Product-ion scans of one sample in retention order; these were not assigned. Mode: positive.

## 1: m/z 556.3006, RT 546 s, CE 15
[113.0571, 199]
[155.9617, 170]
[180.8952, 137]
[184.8879, 133]
[199.0951, 177]
[227.1278, 143]
[276.9908, 159]
[375.1933, 207]
[383.8480, 118]
[419.2198, 128]
[435.2244, 137]
[436.6802, 133]
[526.4257, 144]
[556.2975, 999]

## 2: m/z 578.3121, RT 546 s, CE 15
[192.9314, 356]
[290.8779, 551]
[303.1186, 345]
[435.2252, 333]
[438.0044, 333]
[450.8310, 356]
[468.9542, 345]
[492.2960, 677]
[520.3046, 333]
[520.9490, 367]
[521.3393, 459]
[537.1544, 505]
[546.1766, 345]
[578.3183, 999]

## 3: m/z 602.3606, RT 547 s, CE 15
[173.0308, 74]
[196.0025, 82]
[227.0002, 82]
[257.0900, 82]
[295.9582, 69]
[328.1430, 69]
[360.8252, 113]
[430.9864, 93]
[441.1559, 71]
[445.3192, 71]
[511.7652, 66]
[537.6448, 135]
[555.3075, 203]
[602.3644, 999]

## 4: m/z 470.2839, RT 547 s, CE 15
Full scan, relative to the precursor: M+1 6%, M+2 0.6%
[122.0838, 794]
[128.9487, 589]
[144.0770, 743]
[149.0233, 563]
[177.0733, 538]
[189.0133, 845]
[242.9410, 845]
[282.8566, 589]
[294.8875, 640]
[295.1493, 999]
[328.0525, 487]
[402.1913, 589]
[438.4803, 666]
[470.2808, 743]

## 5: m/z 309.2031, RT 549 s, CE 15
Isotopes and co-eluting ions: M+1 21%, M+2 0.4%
[139.0766, 730]
[145.0287, 615]
[170.0079, 500]
[180.2298, 448]
[184.8894, 897]
[205.0201, 563]
[213.1400, 577]
[223.0627, 577]
[225.2200, 628]
[270.1706, 435]
[276.0557, 435]
[277.3444, 512]
[288.8760, 474]
[307.3086, 999]

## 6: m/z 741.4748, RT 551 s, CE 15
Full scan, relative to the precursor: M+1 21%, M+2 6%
[155.0710, 36]
[184.8886, 34]
[406.7948, 41]
[477.1979, 22]
[488.7319, 21]
[586.5474, 32]
[631.3095, 22]
[639.3935, 21]
[642.3531, 24]
[677.8564, 31]
[689.0629, 28]
[689.7988, 29]
[694.5075, 21]
[741.4727, 999]

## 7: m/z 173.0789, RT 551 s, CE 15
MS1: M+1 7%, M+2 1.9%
[106.0658, 581]
[139.0882, 381]
[144.0835, 327]
[156.0794, 345]
[159.0883, 418]
[159.1632, 999]

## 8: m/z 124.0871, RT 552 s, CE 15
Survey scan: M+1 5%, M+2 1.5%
[124.0881, 999]

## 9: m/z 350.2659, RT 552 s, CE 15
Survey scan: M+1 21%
[105.0740, 389]
[165.0925, 416]
[171.1191, 583]
[185.9875, 833]
[210.0462, 943]
[211.1218, 999]
[223.0203, 527]
[224.0300, 553]
[311.2567, 638]

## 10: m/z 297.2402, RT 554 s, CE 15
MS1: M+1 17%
[110.8660, 236]
[113.9742, 328]
[127.0745, 180]
[149.0621, 157]
[155.8814, 166]
[170.9293, 204]
[197.2523, 157]
[221.1312, 162]
[221.7622, 999]
[228.7388, 148]
[252.7582, 208]
[280.2700, 171]
[281.7696, 213]
[297.2386, 325]

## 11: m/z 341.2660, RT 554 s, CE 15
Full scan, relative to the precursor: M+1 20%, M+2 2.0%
[104.0905, 131]
[193.9645, 102]
[208.9221, 95]
[248.0126, 186]
[249.1382, 124]
[255.1184, 120]
[259.8186, 124]
[296.1723, 117]
[301.0743, 113]
[302.0788, 201]
[313.1423, 120]
[314.7199, 95]
[322.8152, 102]
[341.2635, 999]

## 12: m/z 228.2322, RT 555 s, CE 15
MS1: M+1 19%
[103.0629, 400]
[109.0675, 580]
[124.0746, 374]
[131.0760, 446]
[135.0989, 781]
[148.0838, 999]
[149.0691, 491]
[158.0620, 402]
[174.1251, 960]
[186.1039, 357]
[195.0285, 424]
[214.1221, 469]
[214.7575, 402]
[225.2714, 735]

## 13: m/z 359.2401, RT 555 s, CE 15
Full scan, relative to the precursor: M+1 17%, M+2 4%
[120.0783, 37]
[134.0971, 36]
[153.0662, 39]
[160.0950, 25]
[210.1021, 26]
[218.1901, 39]
[269.1080, 37]
[299.1825, 48]
[318.2449, 37]
[320.1778, 31]
[324.6884, 45]
[326.9673, 29]
[343.1401, 43]
[359.2400, 999]

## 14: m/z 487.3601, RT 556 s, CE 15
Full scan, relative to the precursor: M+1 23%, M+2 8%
[158.9650, 25]
[184.8923, 21]
[213.8057, 22]
[216.9245, 30]
[239.0360, 17]
[250.9087, 19]
[262.9518, 22]
[304.8226, 18]
[327.1518, 22]
[399.2628, 19]
[416.2531, 23]
[433.9936, 17]
[473.7030, 20]
[487.3597, 999]

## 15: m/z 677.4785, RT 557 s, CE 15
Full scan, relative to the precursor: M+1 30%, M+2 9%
[677.4795, 999]

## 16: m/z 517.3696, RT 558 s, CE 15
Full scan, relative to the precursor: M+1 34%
[105.1135, 14]
[210.9583, 14]
[262.1499, 19]
[287.2106, 16]
[316.8430, 18]
[343.2151, 14]
[361.6557, 18]
[363.7617, 15]
[369.7329, 18]
[401.0773, 16]
[401.3154, 16]
[444.8325, 29]
[477.3443, 15]
[517.3697, 999]

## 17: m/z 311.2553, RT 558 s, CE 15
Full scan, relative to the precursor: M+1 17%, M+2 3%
[121.1014, 592]
[128.0073, 999]
[242.9311, 237]
[248.0655, 486]
[249.0547, 644]
[268.1924, 631]
[284.3080, 342]
[311.2529, 947]

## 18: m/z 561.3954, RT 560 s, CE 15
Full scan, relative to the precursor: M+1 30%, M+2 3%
[184.8925, 288]
[240.8812, 298]
[251.0016, 240]
[258.1050, 230]
[281.2988, 471]
[282.2809, 999]
[289.0009, 355]
[366.3418, 269]
[370.8138, 269]
[399.2805, 259]
[437.1786, 442]
[447.2881, 288]
[453.1743, 346]
[561.3953, 527]

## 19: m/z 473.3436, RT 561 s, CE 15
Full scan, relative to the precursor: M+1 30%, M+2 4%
[112.9624, 65]
[128.9520, 68]
[184.8865, 33]
[200.8633, 206]
[202.8977, 40]
[273.1835, 115]
[278.8397, 37]
[293.0966, 70]
[326.2129, 33]
[360.2247, 47]
[364.0939, 62]
[365.1626, 38]
[428.1338, 70]
[473.3441, 999]

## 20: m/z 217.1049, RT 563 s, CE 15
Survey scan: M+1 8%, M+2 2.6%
[106.0643, 318]
[111.0947, 260]
[115.0566, 999]
[117.8771, 220]
[128.0622, 500]
[140.0490, 441]
[157.0853, 323]
[158.0703, 336]
[160.0764, 411]
[179.1358, 279]
[192.9373, 323]
[201.1055, 411]
[207.9539, 279]
[217.1073, 514]

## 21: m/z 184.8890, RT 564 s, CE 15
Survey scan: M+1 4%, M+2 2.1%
[147.1322, 652]
[148.0826, 999]
[160.0894, 695]
[183.0914, 695]

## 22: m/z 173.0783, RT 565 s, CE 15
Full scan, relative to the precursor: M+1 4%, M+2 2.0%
[106.8986, 348]
[120.1511, 333]
[124.1657, 651]
[136.8858, 379]
[137.0767, 726]
[144.9253, 999]
[158.1008, 439]
[159.0700, 802]
[162.1854, 484]
[162.8934, 348]
[163.0410, 454]
[164.1858, 409]
[167.0519, 620]
[169.1900, 363]

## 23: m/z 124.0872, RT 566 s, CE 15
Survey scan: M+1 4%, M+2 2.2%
[113.7316, 299]
[115.2576, 370]
[115.2742, 242]
[124.0862, 999]

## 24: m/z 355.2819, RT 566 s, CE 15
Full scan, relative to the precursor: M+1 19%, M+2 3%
[107.0600, 57]
[145.0743, 89]
[158.0205, 73]
[202.8871, 61]
[222.9304, 73]
[224.9501, 140]
[231.0552, 93]
[241.1972, 93]
[272.0704, 93]
[298.0186, 70]
[313.2006, 86]
[349.2356, 109]
[350.1069, 73]
[355.2820, 999]

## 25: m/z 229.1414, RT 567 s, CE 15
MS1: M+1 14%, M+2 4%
[110.0156, 318]
[114.0544, 318]
[123.0867, 505]
[124.0777, 449]
[124.0892, 523]
[146.0585, 505]
[170.0981, 355]
[173.0952, 355]
[174.1264, 486]
[184.0612, 523]
[188.1219, 579]
[197.0964, 486]
[200.0831, 486]
[229.1413, 999]

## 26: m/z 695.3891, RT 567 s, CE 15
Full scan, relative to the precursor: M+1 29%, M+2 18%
[232.9928, 444]
[289.1523, 558]
[309.0334, 279]
[325.7711, 289]
[368.9500, 258]
[490.8057, 310]
[504.1189, 558]
[518.3472, 361]
[581.2462, 279]
[615.9006, 269]
[639.3469, 351]
[667.9318, 320]
[669.3922, 806]
[695.3907, 999]

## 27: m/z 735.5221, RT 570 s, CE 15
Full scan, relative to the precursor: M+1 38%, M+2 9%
[168.1621, 14]
[252.0596, 17]
[304.6857, 15]
[364.6906, 15]
[402.8406, 16]
[424.1323, 14]
[485.4392, 15]
[491.3878, 15]
[493.3398, 14]
[497.6741, 17]
[547.7869, 40]
[558.4384, 14]
[656.2518, 14]
[735.5218, 999]

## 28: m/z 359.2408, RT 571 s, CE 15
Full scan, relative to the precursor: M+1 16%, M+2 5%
[141.0203, 46]
[179.9726, 29]
[180.0103, 43]
[197.1328, 28]
[217.0833, 29]
[221.0668, 43]
[234.2790, 36]
[258.1394, 43]
[269.0043, 36]
[270.0917, 29]
[293.2130, 38]
[295.9799, 55]
[309.9073, 55]
[359.2392, 999]

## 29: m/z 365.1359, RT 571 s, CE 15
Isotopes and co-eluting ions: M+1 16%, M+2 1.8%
[157.1804, 677]
[157.9935, 838]
[178.1054, 612]
[184.9431, 483]
[221.1184, 999]
[242.9688, 612]
[244.8913, 644]
[247.1562, 612]
[262.2179, 677]
[267.0905, 612]
[299.1254, 612]
[325.2295, 967]

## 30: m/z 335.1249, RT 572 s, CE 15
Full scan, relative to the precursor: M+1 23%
[110.9520, 866]
[124.0771, 658]
[149.0682, 500]
[154.9684, 599]
[164.9298, 500]
[169.1532, 765]
[184.0876, 633]
[277.0827, 599]
[303.2709, 466]
[309.0132, 999]

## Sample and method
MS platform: Waters SYNAPT G2-S
